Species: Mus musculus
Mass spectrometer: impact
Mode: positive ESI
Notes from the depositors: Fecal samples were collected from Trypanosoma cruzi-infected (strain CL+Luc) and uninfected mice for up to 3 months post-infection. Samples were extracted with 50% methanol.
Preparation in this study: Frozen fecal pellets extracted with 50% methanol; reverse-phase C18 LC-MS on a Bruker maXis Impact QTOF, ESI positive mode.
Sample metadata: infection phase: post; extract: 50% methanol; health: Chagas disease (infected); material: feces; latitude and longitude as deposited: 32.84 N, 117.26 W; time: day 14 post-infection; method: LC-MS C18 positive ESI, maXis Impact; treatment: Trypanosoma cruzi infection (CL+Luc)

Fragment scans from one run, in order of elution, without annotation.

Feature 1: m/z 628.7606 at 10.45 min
117.0957=72;
389.2490=75;
409.2700=59;
438.2887=70;
447.2955=112;
467.3090=62;
505.3323=95;
563.3766=76;
621.4169=86;
628.7610=1000

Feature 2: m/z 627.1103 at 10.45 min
117.0938=631;
175.1353=425;
226.9549=431;
389.2507=533;
409.2720=448;
447.2944=1000;
467.3086=373;
505.3351=694;
563.3739=650;
621.4175=673

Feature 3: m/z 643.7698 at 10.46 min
389.2498=86;
447.2926=129;
640.4143=87;
640.9282=381;
641.1857=539;
641.4337=517;
641.6829=204;
641.9272=172;
642.1741=152;
643.7710=1000

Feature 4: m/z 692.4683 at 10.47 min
117.0949=118;
389.2538=89;
447.2954=96;
505.3325=95;
679.4543=76;
688.7167=123;
688.9651=342;
689.2189=217;
689.4637=168;
692.4703=1000

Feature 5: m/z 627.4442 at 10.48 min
117.0954=650;
313.1989=528;
380.2464=554;
389.2520=948;
409.2711=592;
438.2910=716;
447.2991=1000;
505.3381=996;
563.3746=867;
621.4160=851

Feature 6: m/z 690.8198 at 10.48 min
117.0954=158;
389.2526=115;
447.2895=118;
475.3100=119;
505.3348=143;
679.4607=113;
688.4635=763;
688.7170=1000;
688.9653=951;
689.2165=512

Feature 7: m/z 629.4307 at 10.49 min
117.0942=84;
380.2496=84;
389.2520=131;
409.2695=114;
438.2887=80;
447.2948=179;
505.3392=119;
563.3763=137;
621.4153=124;
629.4321=1000

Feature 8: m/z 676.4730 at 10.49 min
99.0851=553;
117.0953=579;
175.1359=779;
389.2521=692;
424.2750=605;
447.2961=1000;
477.3086=542;
482.3144=586;
505.3379=527;
563.3719=549

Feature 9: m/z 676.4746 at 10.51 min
115.0798=546;
117.0957=767;
175.1366=1000;
366.2355=607;
389.2534=677;
409.2710=585;
438.2897=548;
447.2948=775;
477.3027=554;
651.4271=622

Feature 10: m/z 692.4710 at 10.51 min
117.0966=117;
175.1356=74;
447.2974=86;
505.3367=97;
563.3785=77;
688.7161=86;
688.9663=378;
689.2199=226;
689.4636=131;
692.4709=1000

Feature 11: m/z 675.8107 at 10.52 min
117.0958=696;
175.1359=1000;
233.1784=688;
389.2545=673;
419.2646=569;
424.2739=626;
438.2910=607;
447.2909=591;
482.3170=808;
505.3365=732

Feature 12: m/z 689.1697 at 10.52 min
117.0950=750;
175.1357=613;
409.2698=710;
438.2908=758;
446.2904=606;
447.2951=1000;
467.3086=714;
505.3385=646;
563.3768=708;
687.1284=803

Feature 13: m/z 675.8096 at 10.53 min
117.0957=949;
175.1360=908;
409.2702=793;
419.2593=761;
424.2767=721;
438.2884=899;
447.2888=972;
453.2957=685;
505.3342=1000;
563.3798=672

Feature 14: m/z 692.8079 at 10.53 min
389.2505=145;
409.2719=126;
438.2899=137;
446.2858=126;
447.2965=157;
679.4580=161;
689.2144=324;
689.4677=286;
689.7187=193;
692.8038=1000

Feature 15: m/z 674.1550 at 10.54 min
117.0950=722;
175.1370=731;
361.2226=746;
389.2515=695;
419.2615=755;
424.2748=826;
447.2953=1000;
477.3025=704;
505.3373=936;
563.3788=919

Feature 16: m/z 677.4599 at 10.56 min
117.0946=97;
175.1351=62;
389.2533=67;
447.2937=113;
482.3149=65;
505.3342=71;
563.3752=66;
621.4198=59;
675.4506=64;
677.4589=1000

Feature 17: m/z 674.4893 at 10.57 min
117.0940=957;
175.1354=1000;
389.2512=590;
447.2928=659;
453.2947=648;
482.3154=573;
496.3312=486;
505.3335=621;
511.3401=489;
621.4164=768

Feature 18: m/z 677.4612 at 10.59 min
117.0954=83;
389.2516=100;
409.2656=90;
438.2885=81;
447.2939=119;
496.3325=79;
563.3767=64;
621.4213=69;
675.4520=81;
677.4598=1000

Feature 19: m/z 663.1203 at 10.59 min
389.2505=88;
409.2725=60;
431.2808=65;
438.2906=88;
447.2932=94;
460.3036=58;
467.3146=66;
525.3557=74;
621.4203=58;
663.1204=1000

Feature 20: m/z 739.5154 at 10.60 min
117.0950=322;
438.2915=230;
447.2926=245;
735.8245=288;
735.9985=394;
736.2498=632;
736.4939=1000;
736.7485=488;
736.9974=219;
737.4959=324

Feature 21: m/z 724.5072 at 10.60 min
87.0502=456;
117.0954=1000;
175.1356=707;
233.1783=386;
447.2966=341;
526.3414=347;
621.4183=390;
721.1384=347;
721.4857=791;
721.9901=502

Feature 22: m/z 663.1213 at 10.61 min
117.0949=94;
175.1370=68;
431.2824=84;
433.2801=73;
447.2951=108;
460.2998=77;
491.3242=74;
505.3373=80;
621.4214=86;
663.1197=1000

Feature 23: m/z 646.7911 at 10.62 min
117.0952=901;
186.1265=704;
409.2665=487;
438.2867=733;
447.2958=756;
505.3377=924;
563.3739=588;
621.4199=1000;
643.7706=720;
644.6870=722

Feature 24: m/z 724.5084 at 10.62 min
87.0493=610;
99.0840=597;
117.0950=1000;
175.1351=596;
447.2944=572;
526.3458=594;
621.4215=513;
679.4603=428;
721.1489=505;
721.4883=894

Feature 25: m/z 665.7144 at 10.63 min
662.7865=954;
663.1191=1000;
663.4531=752;
663.7884=329;
664.1200=124

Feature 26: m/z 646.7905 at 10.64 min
117.0953=831;
175.1362=604;
389.2516=751;
409.2694=607;
438.2928=606;
447.2976=1000;
467.3114=490;
505.3378=823;
563.3795=667;
621.4180=885

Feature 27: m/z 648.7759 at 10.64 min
117.0951=116;
175.1364=125;
389.2523=123;
409.2708=140;
447.2926=182;
467.3108=131;
505.3364=154;
563.3754=118;
621.4175=123;
648.7792=1000

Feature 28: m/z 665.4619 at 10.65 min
662.7834=779;
663.1190=1000;
663.4540=721;
663.7870=271

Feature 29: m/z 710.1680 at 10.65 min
99.0852=541;
117.0953=871;
157.1250=706;
175.1366=1000;
347.2038=539;
389.2534=744;
447.2934=664;
505.3323=543;
563.3716=649;
707.1438=577

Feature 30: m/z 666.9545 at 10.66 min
117.0947=82;
226.9510=84;
409.2681=99;
648.4506=86;
663.1213=194;
663.4532=1000;
663.7880=635;
664.1229=289;
664.4586=118;
666.9534=502
